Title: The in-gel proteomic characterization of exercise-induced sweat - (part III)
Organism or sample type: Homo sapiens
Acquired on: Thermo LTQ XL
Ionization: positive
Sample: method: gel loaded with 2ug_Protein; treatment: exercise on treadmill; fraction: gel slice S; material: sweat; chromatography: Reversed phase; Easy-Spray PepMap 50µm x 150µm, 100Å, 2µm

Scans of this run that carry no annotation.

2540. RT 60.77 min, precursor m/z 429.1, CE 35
<341.1, 100>
<358.4, 7>
<411.3, 5>
<410.6, 5>
<319.1, 4>
<357.5, 3>

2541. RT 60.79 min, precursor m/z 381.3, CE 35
<363.2, 100>
<282.0, 39>
<340.0, 26>
<307.3, 19>
<335.0, 18>
<336.9, 18>
<352.9, 18>
<305.4, 18>
<338.1, 16>
<361.0, 16>
<362.2, 16>
<365.1, 16>
<320.7, 15>
<311.3, 15>
<322.0, 14>
<310.3, 13>
<233.3, 11>
<288.5, 11>
<379.0, 8>
<344.6, 8>
<301.3, 8>
<345.2, 8>
<359.7, 8>
<241.3, 8>
<323.2, 8>
<334.4, 8>
<308.1, 8>
<374.4, 7>

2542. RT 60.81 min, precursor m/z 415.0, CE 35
<327.0, 100>
<369.3, 8>
<344.8, 7>
<396.2, 7>
<397.2, 7>
<399.1, 6>

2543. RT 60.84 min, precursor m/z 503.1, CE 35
<281.0, 100>
<415.1, 27>
<461.3, 16>
<484.9, 12>
<341.1, 10>
<397.4, 9>
<221.0, 9>
<298.9, 8>
<485.7, 7>
<486.6, 7>
<462.2, 6>
<479.4, 5>
<456.1, 5>
<482.3, 5>
<265.1, 4>
<443.2, 4>
<359.0, 3>
<408.4, 3>
<429.6, 3>

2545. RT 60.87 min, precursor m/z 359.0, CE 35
<340.9, 100>
<269.3, 16>
<327.1, 16>
<270.1, 14>
<313.1, 10>
<271.1, 8>
<287.6, 7>
<330.7, 7>
<268.2, 6>
<359.0, 5>
<239.2, 3>
<338.8, 3>

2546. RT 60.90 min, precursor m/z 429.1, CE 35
<341.1, 100>
<358.7, 7>
<319.0, 5>
<411.3, 4>
<410.4, 4>

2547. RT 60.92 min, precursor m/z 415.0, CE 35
<327.0, 100>
<344.8, 11>
<397.0, 9>
<369.3, 7>
<396.1, 4>
<295.3, 4>
<344.2, 3>

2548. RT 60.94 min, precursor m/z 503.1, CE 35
<281.1, 100>
<415.0, 28>
<461.3, 15>
<484.9, 12>
<221.1, 10>
<341.2, 7>
<483.0, 6>
<298.5, 6>
<397.3, 5>
<457.3, 4>
<475.2, 4>
<486.3, 4>
<249.0, 3>

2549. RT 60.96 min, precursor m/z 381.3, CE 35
<363.2, 100>
<372.3, 41>
<362.2, 26>
<361.0, 15>
<337.3, 14>
<358.0, 12>
<322.1, 11>
<305.4, 11>
<336.7, 11>
<303.1, 10>
<318.1, 9>
<335.3, 9>
<340.2, 8>
<339.4, 8>
<302.1, 8>
<334.5, 7>
<297.6, 7>
<360.2, 7>
<352.8, 7>
<272.9, 7>
<307.2, 7>
<375.3, 6>
<278.1, 6>
<266.3, 6>
<364.0, 5>
<232.2, 5>
<348.8, 5>
<171.0, 5>

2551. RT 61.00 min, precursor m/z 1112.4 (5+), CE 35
<1225.3, 100>
<1053.2, 84>
<1196.5, 77>
<1437.6, 60>
<1171.5, 59>
<958.9, 55>
<1220.6, 53>
<1201.5, 52>
<1253.4, 49>
<1282.1, 48>
<1344.0, 45>
<932.6, 36>
<951.5, 36>
<1224.7, 35>
<1202.1, 35>
<1438.5, 35>
<1045.7, 34>
<1334.4, 32>
<959.5, 32>
<758.6, 31>
<1335.4, 30>
<1281.5, 29>
<1008.9, 27>
<836.8, 27>
<1332.3, 26>
<1251.1, 26>
<1343.3, 25>
<1289.3, 24>

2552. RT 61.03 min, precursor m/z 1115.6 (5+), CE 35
<1103.5, 100>
<1100.1, 71>
<1229.1, 54>
<1099.3, 38>
<959.0, 34>
<1175.4, 34>
<1257.6, 34>
<964.3, 30>
<1056.0, 29>
<1266.5, 29>
<1043.5, 26>
<1200.4, 25>
<1343.3, 24>
<1344.1, 24>
<1240.8, 23>
<1212.8, 23>
<1286.2, 23>
<1045.7, 22>
<1184.1, 22>
<1256.8, 20>
<1159.7, 20>
<1147.2, 20>
<1096.2, 19>
<1413.9, 19>
<943.3, 19>
<1297.0, 18>
<1201.4, 18>
<1096.8, 17>

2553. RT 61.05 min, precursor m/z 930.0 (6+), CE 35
<758.5, 100>
<1133.4, 95>
<854.1, 75>
<906.9, 70>
<961.0, 59>
<1200.8, 56>
<911.2, 55>
<1161.8, 53>
<1138.7, 53>
<1205.4, 52>
<1134.2, 49>
<903.5, 48>
<858.4, 46>
<1144.2, 45>
<999.4, 35>
<1179.5, 33>
<998.7, 32>
<1178.7, 31>
<996.7, 31>
<907.8, 30>
<1181.4, 30>
<1037.7, 30>
<846.3, 28>
<896.7, 28>
<1220.9, 27>
<1334.9, 27>
<1182.3, 26>
<1111.1, 24>

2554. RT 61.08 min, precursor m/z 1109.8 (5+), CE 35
<1250.0, 100>
<1221.1, 80>
<1192.9, 78>
<1171.9, 58>
<1317.9, 51>
<1343.4, 42>
<1556.0, 38>
<1078.9, 38>
<944.2, 38>
<1187.9, 36>
<1077.6, 36>
<1251.3, 35>
<956.0, 34>
<1332.8, 31>
<1052.0, 31>
<1086.0, 31>
<1149.0, 30>
<1045.3, 29>
<1344.3, 28>
<932.3, 28>
<1377.1, 27>
<1184.9, 26>
<1194.7, 26>
<1046.1, 25>
<1429.4, 25>
<1046.8, 24>
<1302.9, 24>
<656.4, 24>

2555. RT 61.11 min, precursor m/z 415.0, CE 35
<327.1, 100>
<344.8, 13>
<397.2, 10>
<396.2, 7>
<399.2, 5>

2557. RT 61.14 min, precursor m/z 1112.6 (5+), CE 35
<1225.3, 100>
<1196.2, 51>
<1281.7, 44>
<1171.7, 43>
<959.1, 42>
<1053.5, 37>
<1437.8, 35>
<1224.5, 35>
<1201.6, 32>
<1253.1, 32>
<932.6, 29>
<1332.3, 28>
<959.8, 27>
<1202.4, 26>
<1197.4, 25>
<1045.6, 24>
<1220.7, 21>
<1343.1, 20>
<878.6, 20>
<1095.3, 19>
<1325.6, 18>
<1289.2, 18>
<837.3, 17>
<951.4, 17>
<1052.5, 16>
<1075.9, 16>
<1179.7, 16>
<1316.1, 16>

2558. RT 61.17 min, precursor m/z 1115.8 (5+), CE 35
<1103.7, 100>
<1224.9, 74>
<1252.7, 68>
<1296.7, 67>
<1043.3, 61>
<1103.1, 60>
<1220.4, 60>
<1099.7, 60>
<1285.7, 60>
<1343.5, 50>
<1189.4, 49>
<1334.3, 48>
<1056.0, 42>
<1229.2, 40>
<1040.0, 39>
<1175.8, 36>
<960.5, 35>
<1196.6, 34>
<1082.1, 33>
<964.0, 33>
<1184.8, 30>
<1080.5, 30>
<1446.2, 29>
<1273.2, 29>
<1257.1, 29>
<1362.0, 28>
<1524.0, 28>
<1330.5, 27>

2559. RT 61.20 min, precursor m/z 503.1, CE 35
<281.0, 100>
<415.0, 35>
<484.8, 24>
<341.1, 15>
<298.8, 8>
<221.1, 7>
<482.9, 6>
<461.7, 5>
<444.0, 5>
<298.1, 4>
<265.2, 4>
<478.9, 4>
<492.9, 3>
<460.9, 3>

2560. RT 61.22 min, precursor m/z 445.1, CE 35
<429.0, 100>
<341.2, 28>
<427.1, 26>
<426.5, 11>
<332.9, 9>
<435.4, 8>
<221.0, 7>
<444.9, 6>
<399.1, 5>
<314.9, 4>
<203.0, 4>
<400.9, 4>
<436.9, 4>
<425.6, 4>
<404.1, 4>
<424.9, 3>
<386.1, 3>
<409.0, 3>

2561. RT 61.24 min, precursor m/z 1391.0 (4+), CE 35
<1437.6, 100>
<1562.3, 67>
<1373.4, 59>
<1343.4, 51>
<1612.5, 42>
<1670.0, 36>
<1480.6, 35>
<1543.8, 35>
<1315.7, 35>
<1404.6, 34>
<1475.0, 33>
<1344.0, 32>
<1429.6, 32>
<1500.1, 32>
<1901.3, 31>
<1518.2, 30>
<1046.1, 29>
<1819.3, 27>
<1506.6, 27>
<1773.0, 27>
<1215.7, 27>
<1201.8, 26>
<1468.4, 22>
<1469.1, 22>
<1560.7, 21>
<1549.7, 21>
<1627.3, 21>
<1512.5, 21>

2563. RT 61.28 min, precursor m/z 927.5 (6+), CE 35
<1201.5, 100>
<903.9, 38>
<909.4, 32>
<1175.3, 31>
<758.7, 31>
<858.4, 30>
<972.7, 28>
<911.7, 28>
<1049.1, 25>
<1192.7, 24>
<900.4, 24>
<1157.7, 22>
<954.3, 21>
<968.5, 21>
<957.5, 21>
<967.9, 19>
<854.0, 19>
<1062.3, 18>
<762.3, 18>
<1111.0, 17>
<780.2, 16>
<1034.3, 16>
<1101.8, 16>
<863.2, 15>
<896.4, 15>
<966.6, 15>
<882.7, 15>
<885.4, 15>

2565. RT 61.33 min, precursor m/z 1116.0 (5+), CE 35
<1100.1, 100>
<1103.4, 97>
<1179.5, 52>
<1229.1, 50>
<1097.5, 47>
<1445.8, 45>
<1054.2, 43>
<1241.1, 42>
<1011.0, 37>
<1343.5, 36>
<1213.1, 35>
<1257.0, 32>
<1415.5, 31>
<964.7, 29>
<1055.7, 28>
<1220.2, 28>
<1144.4, 27>
<1056.6, 27>
<1059.8, 26>
<1348.4, 26>
<1351.5, 25>
<1177.9, 25>
<1601.9, 24>
<1052.7, 24>
<1514.0, 24>
<953.4, 24>
<1214.1, 23>
<1266.9, 23>

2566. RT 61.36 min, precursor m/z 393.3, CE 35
<375.0, 100>
<351.9, 36>
<281.4, 31>
<376.0, 27>
<373.1, 18>
<349.1, 14>
<370.2, 13>
<357.1, 12>
<349.9, 11>
<305.9, 11>
<347.1, 10>
<353.0, 10>
<334.0, 9>
<332.8, 7>
<368.1, 7>
<385.7, 6>
<279.2, 6>
<134.1, 5>
<354.9, 5>
<366.1, 5>
<365.2, 5>
<367.2, 5>
<340.9, 4>
<348.1, 3>
<329.0, 3>
<161.1, 3>

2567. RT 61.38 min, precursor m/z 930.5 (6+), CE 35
<960.9, 100>
<911.5, 98>
<1072.9, 94>
<907.2, 79>
<1018.6, 78>
<758.6, 64>
<893.9, 61>
<903.3, 57>
<1205.4, 57>
<904.2, 55>
<878.4, 51>
<1134.0, 47>
<913.3, 46>
<910.3, 45>
<732.2, 43>
<829.3, 41>
<1144.4, 39>
<1003.6, 37>
<970.1, 37>
<1153.7, 36>
<885.7, 36>
<999.5, 34>
<947.2, 33>
<968.2, 33>
<1232.0, 32>
<1201.3, 32>
<849.4, 31>
<1114.5, 31>

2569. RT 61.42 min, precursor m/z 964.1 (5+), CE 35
<938.4, 100>
<934.7, 27>
<932.9, 7>
<918.7, 7>
<901.2, 7>
<1069.2, 5>
<983.3, 5>
<931.7, 4>
<1044.5, 4>
<1097.2, 4>
<1040.9, 4>
<930.7, 4>
<1126.5, 3>
<925.8, 3>

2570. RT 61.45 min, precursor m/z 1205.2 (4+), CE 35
<1172.4, 100>
<1126.1, 80>
<1277.8, 68>
<1168.5, 66>
<1292.8, 50>
<943.6, 48>
<1164.0, 46>
<1248.9, 40>
<1173.4, 39>
<1056.2, 34>
<1128.6, 33>
<1310.8, 31>
<1455.7, 31>
<1143.7, 30>
<1676.2, 29>
<1121.8, 26>
<1431.0, 24>
<1003.5, 23>
<1425.1, 22>
<1069.3, 20>
<1424.4, 19>
<868.6, 19>
<1050.0, 18>
<1112.9, 18>
<1391.9, 18>
<1319.0, 18>
<1239.8, 17>
<1075.6, 17>

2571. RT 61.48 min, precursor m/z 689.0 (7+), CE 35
<666.7, 100>
<671.1, 62>
<777.5, 58>
<762.8, 49>
<779.4, 48>
<670.4, 47>
<664.1, 45>
<668.2, 41>
<765.6, 38>
<751.3, 32>
<629.7, 25>
<758.3, 24>
<919.0, 16>
<642.9, 15>
<785.7, 15>
<782.7, 15>
<647.1, 14>
<784.8, 13>
<781.9, 12>
<761.2, 12>
<638.0, 12>
<652.0, 11>
<786.7, 11>
<776.2, 10>
<653.9, 9>
<653.0, 9>
<760.0, 8>
<665.6, 8>

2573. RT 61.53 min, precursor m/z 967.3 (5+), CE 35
<929.0, 100>
<938.3, 85>
<940.7, 84>
<948.9, 50>
<941.8, 45>
<909.5, 40>
<935.5, 36>
<1276.0, 28>
<706.6, 27>
<907.9, 25>
<931.1, 25>
<896.1, 24>
<514.8, 22>
<881.8, 21>
<1087.2, 21>
<947.1, 20>
<1028.1, 20>
<799.5, 19>
<1044.0, 17>
<950.1, 17>
<760.5, 17>
<1126.1, 16>
<1335.9, 16>
<888.7, 15>
<1086.4, 14>
<937.0, 13>
<629.4, 13>
<1316.2, 13>

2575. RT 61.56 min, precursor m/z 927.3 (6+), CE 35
<909.4, 100>
<1201.3, 98>
<854.1, 95>
<1180.0, 95>
<1158.1, 87>
<780.0, 81>
<973.2, 72>
<858.7, 62>
<758.5, 59>
<867.8, 50>
<1197.2, 48>
<1129.6, 47>
<904.9, 45>
<845.4, 41>
<841.9, 41>
<957.6, 39>
<837.1, 38>
<991.3, 37>
<872.1, 35>
<1105.0, 34>
<864.1, 34>
<1122.4, 32>
<1144.1, 32>
<903.9, 31>
<1009.0, 31>
<901.1, 30>
<964.2, 30>
<1087.8, 29>

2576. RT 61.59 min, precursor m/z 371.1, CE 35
<355.1, 100>
<352.9, 50>
<330.0, 10>
<259.1, 6>
<282.1, 6>
<311.9, 6>
<370.8, 6>
<129.0, 5>
<326.9, 5>
<342.9, 5>
<147.1, 5>
<283.0, 4>
<325.1, 3>
<240.5, 3>

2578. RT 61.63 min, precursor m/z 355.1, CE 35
<267.0, 100>
<285.0, 14>
<336.9, 5>
<339.1, 4>
